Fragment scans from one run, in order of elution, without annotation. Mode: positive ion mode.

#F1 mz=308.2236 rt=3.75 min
strong (>30%): 298.126 292.184 291.192 290.216 273.146 263.111 253.079 237.090 235.149 211.169 209.146 205.128 192.140 187.136 175.080 160.085 118.925 105.003
medium (5-30%): 302.163 290.264 290.168 229.180

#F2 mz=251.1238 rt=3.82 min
strong (>30%): 245.111 238.107 233.236 228.975 227.112 163.151 160.054 154.082 96.092
medium (5-30%): 214.094 193.154 157.054 124.937

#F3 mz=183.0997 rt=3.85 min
strong (>30%): 178.954 165.095 159.972 156.146 141.961 125.081
medium (5-30%): 141.090

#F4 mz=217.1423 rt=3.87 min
strong (>30%): 195.047 163.112 160.985 153.130 135.119 123.105 121.100 119.075 105.033 98.063 95.088 93.042
medium (5-30%): 215.032 199.229 199.109 198.767 179.006 178.855 162.009 135.097

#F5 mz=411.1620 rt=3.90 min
strong (>30%): 411.166 409.216 377.232 352.146
medium (5-30%): 409.259 409.145 393.219 391.266 391.211 389.142 374.231 329.309 301.221 234.087 229.008 221.151 204.152 189.128 175.070 165.119 162.096 125.061

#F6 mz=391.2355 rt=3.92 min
strong (>30%): 373.219
medium (5-30%): 389.187 374.172 373.172 355.197 318.147 293.223 281.152 263.140 251.111 245.140 245.068 227.136 218.153 217.146 189.164 189.114 160.998 155.092 149.021 141.079 97.094

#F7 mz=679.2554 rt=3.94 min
strong (>30%): 365.136 337.105
medium (5-30%): 366.138 338.113

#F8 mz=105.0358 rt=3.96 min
strong (>30%): 77.037

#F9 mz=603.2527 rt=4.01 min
strong (>30%): 365.135
medium (5-30%): 366.141 261.114

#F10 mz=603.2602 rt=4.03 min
strong (>30%): 365.134 261.113
medium (5-30%): 367.145 366.138
weak (<5%): 262.118

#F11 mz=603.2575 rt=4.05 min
strong (>30%): 365.138
medium (5-30%): 367.131 366.136 261.109
weak (<5%): 365.038 262.116

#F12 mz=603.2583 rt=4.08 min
strong (>30%): 365.134 261.109
medium (5-30%): 366.134 262.117

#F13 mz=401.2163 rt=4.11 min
strong (>30%): 399.308 399.207 283.140 200.117 163.075 162.071 105.030
medium (5-30%): 385.214 368.198 365.205 352.252 295.234 291.217 261.127 248.100 215.022 202.094 201.167 175.080 167.144 117.052 83.081

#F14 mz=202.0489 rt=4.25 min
strong (>30%): 200.143 195.059 105.068 99.070 85.066
medium (5-30%): 128.011 84.087

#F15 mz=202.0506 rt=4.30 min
strong (>30%): 202.050
medium (5-30%): 185.073 183.101 165.113 160.964 101.065 85.067

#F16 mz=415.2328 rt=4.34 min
strong (>30%): 415.237 227.125 125.097
medium (5-30%): 413.245 413.193 413.172 393.961 379.253 357.125 351.171 299.211 245.134 241.120 235.133 233.156 228.128 211.122 171.104 169.077 119.091 105.028 95.026

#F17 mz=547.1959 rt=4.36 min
strong (>30%): 337.103
medium (5-30%): 339.089 338.112 338.081 283.172 233.075
weak (<5%): 545.239 375.217 275.154 237.011

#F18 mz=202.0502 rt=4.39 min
strong (>30%): 199.068 189.075 160.987 95.088

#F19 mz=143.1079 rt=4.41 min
strong (>30%): 143.107
medium (5-30%): 141.958
weak (<5%): 143.036

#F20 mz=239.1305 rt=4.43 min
strong (>30%): 239.129 181.095 164.040 163.076 117.094 105.024 95.082
medium (5-30%): 235.078 208.248 195.127 178.126 178.091 177.053 175.153 175.068 161.001 147.081 147.038 137.092 134.005 133.985 98.991

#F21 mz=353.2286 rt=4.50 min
strong (>30%): 353.228 351.218
medium (5-30%): 351.165 351.075 335.222 333.112 317.279 317.187 315.151 308.197 291.139 283.165 251.119 249.064 247.185 240.068 231.173 222.059 221.031 192.074 163.117 163.054

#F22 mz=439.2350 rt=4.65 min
strong (>30%): 439.232
medium (5-30%): 437.227 437.161 421.328 415.100 404.194 399.074 374.249 358.310 351.187 321.991 289.099 267.116 245.079 233.078 203.029 197.013 180.978 179.130 125.099 121.107 105.020

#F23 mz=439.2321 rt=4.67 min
strong (>30%): 439.236
medium (5-30%): 437.203 407.273 399.091 377.268 339.105 336.244 321.157 275.198 267.055 260.125 259.163 233.982 212.072 211.067 205.161 189.121 185.141 181.084 131.083 123.058 107.083

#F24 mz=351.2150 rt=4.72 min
strong (>30%): 351.219 349.199
medium (5-30%): 349.038 333.288 331.293 315.203 297.103 287.249 274.194 245.076 242.152 205.127 203.139 192.096 184.950 179.106 165.095 161.087 125.066
weak (<5%): 215.064 175.144

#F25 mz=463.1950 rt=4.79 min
strong (>30%): 463.190
medium (5-30%): 461.306 461.260 447.291 444.278 443.269 427.277 411.282 409.214 401.097 347.112 311.198 309.122 308.164 287.193 255.152 243.084 233.085 227.200 164.058
weak (<5%): 273.178 253.141

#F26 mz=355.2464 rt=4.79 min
strong (>30%): 355.245
medium (5-30%): 353.217 353.179 353.103 338.187 337.228 335.212 324.220 321.247 311.159 307.146 292.205 233.076 227.137 227.055 220.139 215.123 209.165 183.141 125.082 117.079
weak (<5%): 321.198

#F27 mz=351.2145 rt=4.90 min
strong (>30%): 351.212
medium (5-30%): 349.194 171.110
weak (<5%): 349.130 347.164 334.291 333.216 333.124 304.229 297.231 294.244 279.221 273.228 264.156 231.168 219.056 216.189 183.089 165.091 149.057 105.030 95.085

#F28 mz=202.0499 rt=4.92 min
strong (>30%): 202.051
medium (5-30%): 185.123 174.055 106.047 95.089
weak (<5%): 164.001

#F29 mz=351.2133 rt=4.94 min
strong (>30%): 351.208
medium (5-30%): 349.236 349.189 349.112 335.269 333.183 301.053 294.149 291.164 269.106 249.223 247.090 235.113 189.082 181.149 151.099 102.042
weak (<5%): 317.219 288.193 284.112 199.166 101.051

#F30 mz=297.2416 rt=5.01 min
strong (>30%): 295.229 280.234 279.234 262.227 261.219 233.227
medium (5-30%): 295.164 277.213 261.147 261.108 250.224 243.218 234.236 179.134 141.128 137.138 135.120 135.101 127.117 125.058 95.080 93.076

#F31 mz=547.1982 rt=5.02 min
strong (>30%): 337.105
medium (5-30%): 545.324 529.321 511.341 388.247 387.238 359.242 339.117 338.110 233.080 217.142
weak (<5%): 545.367 545.223 375.198 360.246 245.145

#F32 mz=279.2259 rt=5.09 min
strong (>30%): 263.195 262.160 261.156 251.128 233.207 219.050 205.107 191.118 185.132 169.122 164.143 163.117 153.064 148.093 133.093 131.974 125.124 121.100 113.102 109.103 105.066 85.062

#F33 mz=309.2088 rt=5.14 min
strong (>30%): 293.211 292.203 291.192 167.096
medium (5-30%): 307.187 307.106 279.233 275.160 273.183 252.182 247.034 227.152 207.183 183.133 181.101 179.142 179.086 151.080 137.091 135.085 127.079 111.079

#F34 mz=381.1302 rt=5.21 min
strong (>30%): 379.291 379.246 379.216 379.181 347.248 254.081 230.959 187.118 153.085 151.087
medium (5-30%): 366.275 362.222 337.109 307.222 295.158 264.149 259.111 245.010 227.157 131.089 125.002

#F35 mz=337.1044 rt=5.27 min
strong (>30%): 337.105
medium (5-30%): 335.219

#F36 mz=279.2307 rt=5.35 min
strong (>30%): 261.188 260.118 243.188 235.009 211.063 203.135 197.155 197.013 195.108 179.178 179.123 167.160 166.076 163.107 153.089 143.101 141.120 127.116 119.077 109.105 95.088 93.068

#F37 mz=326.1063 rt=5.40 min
strong (>30%): 309.215 149.061 105.031
medium (5-30%): 326.104 324.295 309.240 309.180 306.185 290.198 209.046 196.020 180.181 177.163 175.154 174.835 171.104 170.142 150.069 141.094 137.063 109.103 105.014

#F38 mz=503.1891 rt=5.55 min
strong (>30%): 149.062
medium (5-30%): 501.331 337.202 337.132 293.099 277.220 193.089 150.066 105.032
weak (<5%): 338.135 295.214 295.113 227.102 194.096

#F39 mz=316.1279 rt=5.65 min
strong (>30%): 149.060
medium (5-30%): 297.245 279.234 150.064 105.037

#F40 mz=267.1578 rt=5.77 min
strong (>30%): 267.160 205.160
medium (5-30%): 251.211 251.170 250.204 249.197 231.222 221.193 206.161 205.198 191.165 187.016 183.157 175.145 167.105 164.125 161.135 121.097 111.105 109.093 98.975 83.088

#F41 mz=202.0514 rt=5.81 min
strong (>30%): 173.130

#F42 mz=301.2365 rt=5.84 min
strong (>30%): 255.235 163.070 111.119
medium (5-30%): 301.237 299.182 283.156 281.262 274.258 238.228 237.215 217.189 193.134 174.058 148.095 111.070 105.033 99.112
weak (<5%): 290.995

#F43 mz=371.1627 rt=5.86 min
strong (>30%): 371.164
medium (5-30%): 369.280 369.234 369.160 353.281 353.246 346.218 329.205 312.181 299.197 293.169 292.088 270.202 249.095 177.172 161.127 153.126 149.102 137.129 125.100 105.058 99.081

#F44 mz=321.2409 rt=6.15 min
strong (>30%): 319.292 319.231 281.253 252.191 241.116 225.125 163.147 150.931 145.066 133.084 125.108 109.092
medium (5-30%): 281.188 263.230 215.026 197.185 194.125 181.150 179.186

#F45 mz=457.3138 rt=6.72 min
strong (>30%): 457.313
medium (5-30%): 455.332
weak (<5%): 455.279 439.320 399.305 397.289 371.282 329.310 303.214 297.223 281.247 279.220 271.078 264.229 226.135 203.157 199.141 165.098 163.089 161.110 159.098 133.092

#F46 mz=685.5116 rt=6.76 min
strong (>30%): 685.505 355.279 177.115 133.086
medium (5-30%): 619.447 503.309 503.260 397.224 370.245 359.320 356.286 315.294 271.247 221.137 183.210 178.115 135.097 134.089 131.071 119.083 117.089 89.059

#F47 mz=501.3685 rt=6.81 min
strong (>30%): 501.374
weak (<5%): 499.345 499.277 498.325 495.904 444.348 443.311 441.285 413.389 359.231 334.178 327.280 284.268 267.164 266.250 258.976 239.095 208.023 195.099 185.127 161.093 95.088

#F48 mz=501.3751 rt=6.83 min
strong (>30%): 501.370
weak (<5%): 499.388 499.295 499.232 499.174 498.498 485.305 480.383 480.343 455.283 443.327 397.275 331.278 328.212 284.177 254.125 241.161 225.081 175.100 127.149 117.089 89.060

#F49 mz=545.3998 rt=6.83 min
strong (>30%): 545.402
medium (5-30%): 337.100
weak (<5%): 543.390 543.274 517.163 491.231 487.348 484.304 465.326 337.073 323.108 277.117 257.143 247.139 243.122 237.146 234.074 233.080 227.086 203.161 177.117 163.147

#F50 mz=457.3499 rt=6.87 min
strong (>30%): 457.350
medium (5-30%): 455.352 207.175
weak (<5%): 440.318 438.359 437.340 419.346 283.209 269.078 247.171 247.146 241.156 233.140 230.168 229.156 225.171 215.144 211.138 203.098 189.154 187.104 109.105

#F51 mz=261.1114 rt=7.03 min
strong (>30%): 261.108
medium (5-30%): 245.140 189.125 183.104 109.098 98.989

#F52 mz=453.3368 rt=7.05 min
strong (>30%): 451.269
medium (5-30%): 451.315 451.165 438.382 436.309 435.333 417.347 326.254 325.288 311.240 234.164 233.144 231.194 229.165 215.140 205.153 162.138 131.079 105.073
weak (<5%): 395.188 278.178 161.095

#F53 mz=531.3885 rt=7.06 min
strong (>30%): 531.392
medium (5-30%): 529.367 493.305 490.281 476.390 473.304 385.296 375.262 341.252 299.182 299.026 285.085 275.117 259.107 255.013 216.085 205.138 185.121 183.122 181.060 175.138 117.093

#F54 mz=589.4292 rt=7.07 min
strong (>30%): 589.425
medium (5-30%): 393.353
weak (<5%): 587.410 586.370 573.459 479.405 415.307 411.332 410.347 409.347 337.041 311.223 299.280 279.182 271.139 261.141 261.114 251.135 249.167 247.231 245.083 173.119

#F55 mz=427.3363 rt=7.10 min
strong (>30%): 427.340 411.353
medium (5-30%): 425.305 412.359 411.308 410.066 409.346 393.351 393.199 299.151 273.169 253.149 226.080 225.073 223.145 211.153 209.122 191.173 179.055 157.105 121.051 95.085

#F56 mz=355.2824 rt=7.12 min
strong (>30%): 353.262 215.141 210.105 185.130 95.097
medium (5-30%): 353.125 351.051 339.287 338.343 333.315 333.292 332.298 331.310 331.230 216.015 191.130 153.131 101.055 79.927

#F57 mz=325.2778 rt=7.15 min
strong (>30%): 323.171 313.826 309.274 219.178 161.140 151.153 116.082 99.076
medium (5-30%): 295.208 246.909

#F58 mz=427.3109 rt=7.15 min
strong (>30%): 425.332 425.291 410.311 407.328 393.375 383.361 367.335 310.195 299.182 297.195 271.173 259.257 229.157 227.123 211.156 200.149 199.152 191.107 184.103 173.141 161.129 137.115

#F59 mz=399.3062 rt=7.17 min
strong (>30%): 399.304
medium (5-30%): 397.380 397.338 382.375 379.331 309.248 271.249 201.093
weak (<5%): 381.170 380.322 380.293 379.412 361.296 337.080 322.268 245.218 237.245 213.168 135.115 123.111 109.105 93.054

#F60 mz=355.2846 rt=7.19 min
strong (>30%): 355.286
medium (5-30%): 222.046 177.099 123.089
weak (<5%): 353.277 353.241 353.147 339.213 337.329 332.304 321.178 299.201 298.169 294.216 279.191 265.849 233.157 163.140 161.130 116.055

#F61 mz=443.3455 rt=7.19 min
strong (>30%): 443.340
medium (5-30%): 441.372 441.330 425.345 423.375 389.174 287.215
weak (<5%): 425.296 419.352 396.340 381.355 360.336 326.274 309.202 259.132 243.208 203.147 193.126 189.046 179.052 149.131 109.100

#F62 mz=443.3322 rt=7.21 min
strong (>30%): 443.333
medium (5-30%): 441.323 427.306 425.327 253.193
weak (<5%): 441.260 427.345 426.333 423.330 389.164 313.222 271.174 258.203 257.184 245.223 236.148 233.082 213.159 201.103 191.099 189.160 129.097

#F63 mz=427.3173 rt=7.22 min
strong (>30%): 411.357 409.308 393.335 381.317 340.273 273.169 244.180 203.141 180.083
medium (5-30%): 425.311 407.329 315.197 303.199 275.236 273.230 245.216 235.204 185.137 174.146 171.116 129.123 111.111

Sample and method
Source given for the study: environmental samples
Acquired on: maXis
Method: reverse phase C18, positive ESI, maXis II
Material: soil swab near human cadaver
Treatment: cadaver decomposition
Setting: semi-arid steppe facility
Data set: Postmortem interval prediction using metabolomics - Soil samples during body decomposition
